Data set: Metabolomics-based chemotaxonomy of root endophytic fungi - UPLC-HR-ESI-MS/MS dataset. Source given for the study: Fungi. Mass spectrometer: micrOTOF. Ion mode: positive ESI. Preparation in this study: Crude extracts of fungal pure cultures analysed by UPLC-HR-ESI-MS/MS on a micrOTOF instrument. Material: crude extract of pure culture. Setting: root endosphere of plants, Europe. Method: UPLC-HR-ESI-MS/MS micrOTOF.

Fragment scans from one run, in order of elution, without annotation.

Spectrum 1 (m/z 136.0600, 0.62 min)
125.093		999

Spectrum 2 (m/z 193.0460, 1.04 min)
107.051		999
105.030		876
122.030		859
164.080		789
98.062		771
152.034		771
103.048		736
98.055		666
164.039		666
98.068		614
104.017		561
105.127		526
153.062		508
147.110		491
164.951		491
130.064		438
174.046		438
113.060		403
138.027		386
149.096		368

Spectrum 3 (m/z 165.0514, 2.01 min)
119.052		999
147.041		891
137.051		783
165.049		675
136.034		648
120.052		621
110.068		459
155.895		432
123.035		378

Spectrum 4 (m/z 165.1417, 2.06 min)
123.042		999
148.051		743
109.064		709
137.058		569
107.051		546
150.028		500
133.051		395
96.053		360
107.083		349
111.009		349
120.080		337
96.047		279
135.043		279
101.033		267
139.066		267

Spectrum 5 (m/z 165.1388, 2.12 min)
123.042		999
119.052		761
147.041		655
109.064		616
120.052		466
121.028		213
110.075		179
95.048		175
108.032		165
95.041		150
148.051		126

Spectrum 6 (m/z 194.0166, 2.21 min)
165.049		999
147.041		806
119.052		688
109.057		680
137.051		395
135.043		369
107.051		344
150.028		344
166.046		336
103.048		319
120.052		311
108.045		302
117.072		235
123.042		227
164.031		227

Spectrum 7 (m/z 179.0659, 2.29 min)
119.045		999
114.000		618
121.070		599
97.961		581
107.037		545
132.034		527
136.086		527
105.043		490
137.051		472
164.047		472
97.967		436
148.043		400
136.138		363
97.955		327
99.020		309

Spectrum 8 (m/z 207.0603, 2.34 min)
165.049		999
123.042		900
121.022		500
105.069		460
108.045		401
150.028		368
122.030		361
149.019		348
105.030		296
164.039		270
155.072		243
137.058		223
116.016		217
120.052		210
96.041		197
113.019		191
123.084		184

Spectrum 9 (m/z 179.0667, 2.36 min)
132.086		999
103.061		845
120.038		749
109.051		615
135.088		615
110.028		577
102.128		384

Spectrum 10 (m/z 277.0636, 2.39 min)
193.037		999
165.057		940
135.080		408
166.046		365
167.063		350
171.043		321
149.034		292
189.052		277
204.043		277
147.041		270
101.020		248
156.078		248
121.063		241
151.057		241
117.065		233
129.002		233
179.892		233
157.055		226
217.147		226
120.959		211

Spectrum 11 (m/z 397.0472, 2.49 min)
177.050		999
177.058		884
163.032		656
163.040		572
177.041		552
193.073		510
127.040		489
177.067		458
141.057		448
193.081		406
147.041		385
195.072		385
195.081		385
302.123		385
303.073		375
127.047		364
175.053		364
213.067		364
223.055		364
239.068		364
147.048		354
223.121		354
232.060		354
263.051		354
312.061		354
163.024		333
232.069		333
315.098		333

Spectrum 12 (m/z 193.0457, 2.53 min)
124.009		999
124.016		913
124.002		695
124.023		580
150.020		419
150.028		409
125.015		342
150.059		333
105.062		323
126.054		323
175.019		323
105.069		285
118.057		285
150.051		285
154.022		285
122.037		276
122.079		276
125.022		276
167.030		276
175.028		276
135.043		266
135.051		266
124.030		257
126.047		257
154.014		257
112.083		247
118.064		247
121.063		247
